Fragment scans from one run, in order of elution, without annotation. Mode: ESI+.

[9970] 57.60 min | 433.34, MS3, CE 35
387.199 = 16, 397.342 = 1, 403.430 = 1, 404.611 = 3, 405.435 = 15, 414.120 = 1, 415.225 = 100

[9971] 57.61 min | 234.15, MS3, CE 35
94.892 = 4, 109.009 = 5, 110.070 = 9, 118.870 = 4, 124.055 = 4, 125.110 = 13, 136.826 = 5, 140.064 = 18, 142.219 = 7, 147.197 = 9
149.033 = 9, 156.782 = 6, 159.096 = 51, 160.976 = 23, 174.997 = 16, 176.346 = 10, 189.133 = 5, 199.135 = 10, 201.150 = 100, 202.221 = 19
216.037 = 11, 217.106 = 17

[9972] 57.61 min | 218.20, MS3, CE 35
78.797 = 1, 82.215 = 1, 83.855 = 3, 95.193 = 4, 95.987 = 2, 106.967 = 11, 121.086 = 15, 133.145 = 3, 136.034 = 7, 137.030 = 38
138.101 = 100, 145.047 = 14, 159.006 = 28, 162.163 = 7, 173.071 = 23, 176.255 = 2, 190.237 = 12, 201.144 = 57

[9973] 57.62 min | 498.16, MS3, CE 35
349.319 = 3, 366.268 = 1, 369.599 = 1, 462.431 = 82, 480.250 = 100

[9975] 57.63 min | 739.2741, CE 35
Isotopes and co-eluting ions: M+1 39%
308.144 = 1, 386.278 = 2, 404.312 = 3, 414.322 = 15, 432.258 = 100, 721.332 = 3, 722.540 = 1

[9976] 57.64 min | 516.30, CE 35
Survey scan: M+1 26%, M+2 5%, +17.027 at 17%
462.334 = 14, 463.274 = 1, 480.187 = 35, 498.175 = 100

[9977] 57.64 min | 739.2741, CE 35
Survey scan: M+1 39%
308.021 = 5, 309.309 = 1, 358.272 = 3, 387.303 = 3, 393.846 = 2, 404.459 = 2, 405.094 = 3, 415.334 = 11, 432.319 = 81, 433.242 = 100
474.149 = 2, 636.429 = 4, 722.462 = 12

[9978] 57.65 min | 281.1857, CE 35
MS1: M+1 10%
121.155 = 2, 124.953 = 1, 152.179 = 2, 153.126 = 1, 159.208 = 1, 201.185 = 10, 216.092 = 2, 218.251 = 33, 234.188 = 100, 235.272 = 8
263.314 = 5

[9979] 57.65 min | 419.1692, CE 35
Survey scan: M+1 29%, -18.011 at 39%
154.927 = 2, 181.084 = 2, 193.089 = 2, 218.982 = 3, 229.208 = 2, 233.036 = 5, 247.050 = 7, 254.061 = 2, 265.014 = 54, 274.839 = 3
348.195 = 4, 351.271 = 4, 368.997 = 9, 370.099 = 15, 373.381 = 4, 383.290 = 4, 387.232 = 18, 390.429 = 3, 394.971 = 6, 401.197 = 100
410.128 = 4, 411.675 = 3

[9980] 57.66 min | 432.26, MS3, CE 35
386.328 = 13, 396.231 = 1, 404.246 = 19, 414.270 = 100

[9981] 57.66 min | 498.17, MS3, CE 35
286.157 = 2, 348.036 = 1, 420.536 = 2, 427.560 = 3, 462.358 = 90, 466.271 = 3, 475.605 = 3, 480.339 = 100, 481.527 = 1

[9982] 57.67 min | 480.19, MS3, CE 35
319.781 = 1, 337.212 = 7, 420.281 = 1, 462.322 = 100

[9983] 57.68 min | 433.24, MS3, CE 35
373.363 = 1, 387.424 = 5, 405.239 = 22, 414.667 = 9, 415.304 = 100

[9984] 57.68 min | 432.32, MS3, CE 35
386.317 = 10, 404.279 = 12, 405.463 = 4, 414.300 = 100, 415.413 = 32

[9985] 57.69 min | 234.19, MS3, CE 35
93.010 = 7, 106.970 = 12, 110.008 = 18, 118.947 = 6, 124.300 = 11, 125.145 = 11, 134.069 = 7, 135.076 = 5, 140.068 = 27, 141.974 = 6
145.004 = 11, 146.974 = 6, 157.198 = 5, 159.132 = 95, 161.055 = 39, 174.209 = 16, 175.074 = 5, 177.068 = 5, 201.121 = 100, 202.205 = 30
216.167 = 19, 217.081 = 29

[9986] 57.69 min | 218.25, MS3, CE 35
93.266 = 8, 95.931 = 16, 121.012 = 14, 123.106 = 13, 136.018 = 15, 137.148 = 71, 138.115 = 100, 145.247 = 19, 190.178 = 8, 201.276 = 67

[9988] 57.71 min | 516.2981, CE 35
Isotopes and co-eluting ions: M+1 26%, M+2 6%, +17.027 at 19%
352.232 = 2, 420.279 = 2, 442.280 = 2, 462.326 = 21, 480.223 = 54, 483.332 = 2, 498.168 = 100

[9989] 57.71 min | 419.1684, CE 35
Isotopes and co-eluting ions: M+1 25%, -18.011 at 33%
181.210 = 5, 192.922 = 4, 232.985 = 4, 237.103 = 3, 247.061 = 14, 265.037 = 53, 273.231 = 4, 329.733 = 3, 333.746 = 4, 351.110 = 5
355.302 = 3, 369.359 = 7, 373.261 = 4, 375.049 = 4, 383.074 = 5, 384.108 = 5, 387.227 = 5, 388.003 = 3, 389.154 = 12, 401.131 = 100
401.988 = 3, 410.382 = 4

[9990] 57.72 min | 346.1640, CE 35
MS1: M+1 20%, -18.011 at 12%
178.161 = 1, 196.078 = 100, 310.283 = 2, 314.184 = 1, 328.269 = 28

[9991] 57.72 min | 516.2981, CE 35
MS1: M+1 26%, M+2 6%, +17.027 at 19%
308.207 = 1, 371.440 = 1, 374.279 = 2, 383.034 = 1, 384.893 = 1, 404.138 = 2, 430.097 = 1, 463.322 = 9, 473.203 = 1, 481.264 = 48
493.943 = 2, 499.132 = 100, 499.914 = 1, 501.732 = 1

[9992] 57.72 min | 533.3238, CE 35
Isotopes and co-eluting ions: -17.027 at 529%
209.959 = 1, 300.158 = 1, 362.219 = 1, 384.343 = 2, 403.217 = 3, 426.489 = 1, 447.288 = 11, 448.367 = 6, 480.173 = 7, 483.461 = 1
497.598 = 5, 498.296 = 34, 501.000 = 1, 505.241 = 1, 515.456 = 15, 516.205 = 100, 523.674 = 1, 524.417 = 1

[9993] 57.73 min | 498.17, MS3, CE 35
462.287 = 69, 480.268 = 100

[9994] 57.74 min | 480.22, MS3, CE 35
337.411 = 11, 420.578 = 4, 462.306 = 100

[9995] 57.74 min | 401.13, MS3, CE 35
116.077 = 4, 134.962 = 5, 151.218 = 4, 160.880 = 8, 161.770 = 4, 179.190 = 6, 181.078 = 6, 186.957 = 15, 191.037 = 10, 219.097 = 13
247.342 = 8, 319.138 = 11, 323.321 = 4, 330.604 = 11, 337.519 = 10, 339.309 = 4, 351.199 = 15, 355.398 = 26, 369.081 = 100, 370.491 = 14
383.153 = 72, 386.330 = 7

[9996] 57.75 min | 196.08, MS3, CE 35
68.718 = 2, 69.933 = 1, 83.287 = 5, 84.150 = 2, 86.016 = 100, 110.055 = 3, 110.686 = 9, 112.014 = 63, 128.095 = 3, 152.148 = 2
153.978 = 4, 168.081 = 32, 178.181 = 13

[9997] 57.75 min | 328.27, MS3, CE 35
85.812 = 7, 111.868 = 11, 183.003 = 5, 199.267 = 6, 206.166 = 4, 215.070 = 55, 218.397 = 7, 243.117 = 100, 297.704 = 5, 299.971 = 1
310.246 = 69, 313.228 = 4

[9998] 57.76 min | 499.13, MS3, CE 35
463.261 = 100, 481.388 = 64, 484.463 = 5

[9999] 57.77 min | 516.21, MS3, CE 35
163.842 = 12, 227.707 = 4, 235.928 = 9, 312.385 = 20, 480.401 = 63, 498.003 = 100

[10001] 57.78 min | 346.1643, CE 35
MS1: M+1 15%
112.032 = 1, 178.129 = 1, 196.065 = 100, 243.097 = 2, 310.207 = 1, 315.237 = 1, 328.138 = 22, 329.118 = 2

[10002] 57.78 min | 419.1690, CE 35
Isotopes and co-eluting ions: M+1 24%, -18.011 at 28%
169.208 = 3, 173.028 = 5, 181.099 = 6, 221.063 = 4, 233.226 = 7, 241.190 = 4, 256.068 = 4, 265.142 = 73, 274.965 = 4, 293.331 = 6
345.081 = 4, 352.397 = 6, 354.989 = 4, 359.321 = 3, 365.131 = 6, 368.925 = 22, 375.341 = 6, 378.291 = 4, 385.125 = 3, 394.481 = 3
401.104 = 100, 404.736 = 6

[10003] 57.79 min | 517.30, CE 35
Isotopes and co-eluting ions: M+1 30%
275.142 = 5, 313.123 = 5, 384.244 = 10, 389.073 = 6, 415.109 = 5, 463.352 = 41, 467.288 = 2, 471.223 = 5, 481.205 = 89, 498.601 = 13
499.271 = 100, 499.978 = 4, 508.367 = 4

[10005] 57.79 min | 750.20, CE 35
379.911 = 21, 580.577 = 12, 603.315 = 45, 604.932 = 36, 605.963 = 39, 631.774 = 30, 652.542 = 78, 688.208 = 100, 692.346 = 23, 705.033 = 52
713.817 = 42, 718.428 = 66, 731.983 = 93, 735.896 = 39

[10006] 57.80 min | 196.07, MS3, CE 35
68.854 = 5, 82.937 = 4, 84.043 = 1, 85.945 = 100, 94.817 = 4, 110.840 = 8, 111.984 = 42, 150.108 = 7, 152.119 = 2, 154.117 = 2
168.050 = 33, 178.148 = 11

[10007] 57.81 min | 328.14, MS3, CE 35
160.064 = 6, 187.052 = 10, 215.059 = 43, 243.045 = 100, 296.248 = 9, 310.792 = 10

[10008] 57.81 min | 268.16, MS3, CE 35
182.993 = 2, 184.225 = 1, 212.120 = 100, 252.135 = 5

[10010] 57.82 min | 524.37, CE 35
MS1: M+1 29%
183.977 = 15, 506.438 = 100

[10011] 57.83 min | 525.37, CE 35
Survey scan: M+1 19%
184.021 = 18, 185.115 = 2, 506.452 = 100, 507.481 = 58, 508.513 = 1, 516.110 = 1

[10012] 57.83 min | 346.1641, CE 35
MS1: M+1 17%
178.186 = 1, 196.077 = 100, 243.085 = 2, 310.247 = 2, 311.013 = 1, 328.254 = 29

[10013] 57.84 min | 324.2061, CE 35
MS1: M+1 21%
183.801 = 1, 212.196 = 1, 268.116 = 100

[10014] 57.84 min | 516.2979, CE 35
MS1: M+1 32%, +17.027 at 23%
299.896 = 5, 325.196 = 3, 340.989 = 2, 347.096 = 2, 353.320 = 3, 366.009 = 3, 385.050 = 2, 393.415 = 2, 394.164 = 4, 404.042 = 3
423.057 = 3, 438.970 = 3, 451.439 = 3, 455.132 = 3, 462.940 = 5, 470.958 = 4, 480.584 = 14, 481.216 = 44, 482.064 = 6, 489.374 = 3
499.222 = 100, 507.552 = 7

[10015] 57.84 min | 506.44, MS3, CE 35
163.068 = 3, 206.340 = 2, 267.099 = 1, 311.198 = 5, 447.363 = 100, 450.391 = 2

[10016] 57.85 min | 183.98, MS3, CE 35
85.837 = 100, 124.938 = 43, 168.297 = 12

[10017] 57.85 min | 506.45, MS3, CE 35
193.396 = 1, 312.109 = 7, 315.627 = 7, 447.301 = 100, 448.376 = 46

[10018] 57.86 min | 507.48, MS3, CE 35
163.335 = 3, 182.098 = 1, 227.146 = 2, 311.187 = 7, 420.281 = 7, 435.341 = 2, 447.344 = 20, 448.380 = 100, 457.440 = 2, 475.296 = 8
479.479 = 3

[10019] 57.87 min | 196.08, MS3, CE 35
82.813 = 8, 83.842 = 3, 86.002 = 100, 110.975 = 15, 111.992 = 69, 128.189 = 5, 152.101 = 16, 154.003 = 2, 162.173 = 8, 168.033 = 42
178.170 = 24

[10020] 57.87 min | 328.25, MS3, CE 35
101.341 = 40, 112.064 = 41, 168.414 = 6, 169.057 = 14, 176.866 = 12, 201.099 = 6, 204.278 = 8, 205.317 = 11, 215.132 = 41, 220.937 = 7
225.198 = 2, 243.015 = 100, 253.267 = 4, 270.304 = 10, 286.329 = 6, 310.193 = 71

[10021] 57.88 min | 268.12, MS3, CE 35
212.031 = 100, 252.202 = 7

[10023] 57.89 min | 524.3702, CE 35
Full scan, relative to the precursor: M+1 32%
184.150 = 23, 447.199 = 1, 506.438 = 100

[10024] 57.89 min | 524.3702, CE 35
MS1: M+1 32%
184.001 = 19, 185.069 = 2, 506.464 = 100, 507.496 = 55

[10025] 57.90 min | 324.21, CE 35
212.193 = 4, 268.197 = 100

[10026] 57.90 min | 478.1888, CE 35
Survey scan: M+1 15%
193.037 = 18, 284.163 = 4, 356.993 = 100, 361.000 = 1, 379.754 = 2, 411.030 = 1, 418.907 = 1, 460.335 = 9, 466.420 = 1

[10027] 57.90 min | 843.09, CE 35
298.337 = 20, 462.316 = 29, 463.311 = 50, 514.320 = 25, 535.373 = 75, 554.591 = 40, 588.207 = 17, 641.292 = 26, 695.125 = 38, 713.310 = 34
726.126 = 21, 744.480 = 48, 750.994 = 39, 764.488 = 44, 767.511 = 16, 769.411 = 38, 770.386 = 50, 808.331 = 27, 810.305 = 64, 824.457 = 100
825.133 = 15, 827.417 = 72

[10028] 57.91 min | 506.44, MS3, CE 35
163.083 = 2, 311.436 = 2, 323.401 = 1, 447.289 = 100

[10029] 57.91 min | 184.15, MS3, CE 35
59.963 = 5, 85.898 = 100, 104.025 = 11, 125.038 = 76, 166.171 = 10

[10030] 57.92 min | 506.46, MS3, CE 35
162.906 = 4, 181.785 = 2, 184.082 = 1, 249.205 = 1, 311.509 = 2, 442.149 = 1, 447.280 = 100, 448.442 = 67, 477.943 = 2

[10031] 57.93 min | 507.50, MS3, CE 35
164.199 = 11, 290.025 = 2, 369.487 = 7, 401.120 = 10, 448.299 = 100, 448.910 = 2, 489.644 = 4, 492.257 = 2

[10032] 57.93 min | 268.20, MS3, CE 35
166.109 = 1, 184.130 = 1, 212.091 = 100, 252.169 = 9

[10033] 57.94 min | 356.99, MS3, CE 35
163.014 = 3, 178.968 = 2, 193.090 = 100

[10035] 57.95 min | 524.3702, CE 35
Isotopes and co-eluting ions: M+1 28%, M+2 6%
183.995 = 12, 506.481 = 100

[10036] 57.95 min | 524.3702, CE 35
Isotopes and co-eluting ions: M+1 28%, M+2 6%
183.979 = 16, 185.072 = 2, 285.252 = 4, 464.437 = 2, 506.497 = 51, 507.517 = 100, 508.255 = 1

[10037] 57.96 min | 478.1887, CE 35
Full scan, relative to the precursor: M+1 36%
162.989 = 2, 179.229 = 2, 193.061 = 27, 284.175 = 6, 356.995 = 100, 357.724 = 1, 414.089 = 1, 442.856 = 2, 446.135 = 2, 447.214 = 2
459.765 = 1, 468.811 = 1

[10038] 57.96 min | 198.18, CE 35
66.983 = 9, 68.953 = 18, 81.024 = 8, 82.893 = 72, 92.957 = 18, 94.887 = 30, 97.013 = 100, 99.947 = 17, 107.001 = 53, 114.039 = 27
121.121 = 45, 123.073 = 9, 123.986 = 9, 125.013 = 19, 128.118 = 31, 134.930 = 8, 152.117 = 39, 152.929 = 7, 156.197 = 26, 156.868 = 16
170.160 = 16, 180.006 = 57

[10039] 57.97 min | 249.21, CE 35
100.938 = 3, 114.911 = 27, 122.840 = 2, 140.105 = 2, 146.941 = 2, 172.921 = 100, 174.899 = 18, 181.087 = 5, 187.161 = 3, 188.959 = 17
191.061 = 3, 192.113 = 5, 193.041 = 2, 199.142 = 2, 203.076 = 3, 206.194 = 3, 206.978 = 3, 207.933 = 3, 217.119 = 3, 221.144 = 8
231.149 = 21, 234.119 = 4

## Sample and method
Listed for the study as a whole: food metagenome, blank sample
MS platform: LTQ-FT (Thermo Fisher Scientific)
Sample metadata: organism: food metagenome; food: Pork sausage Vienna
Data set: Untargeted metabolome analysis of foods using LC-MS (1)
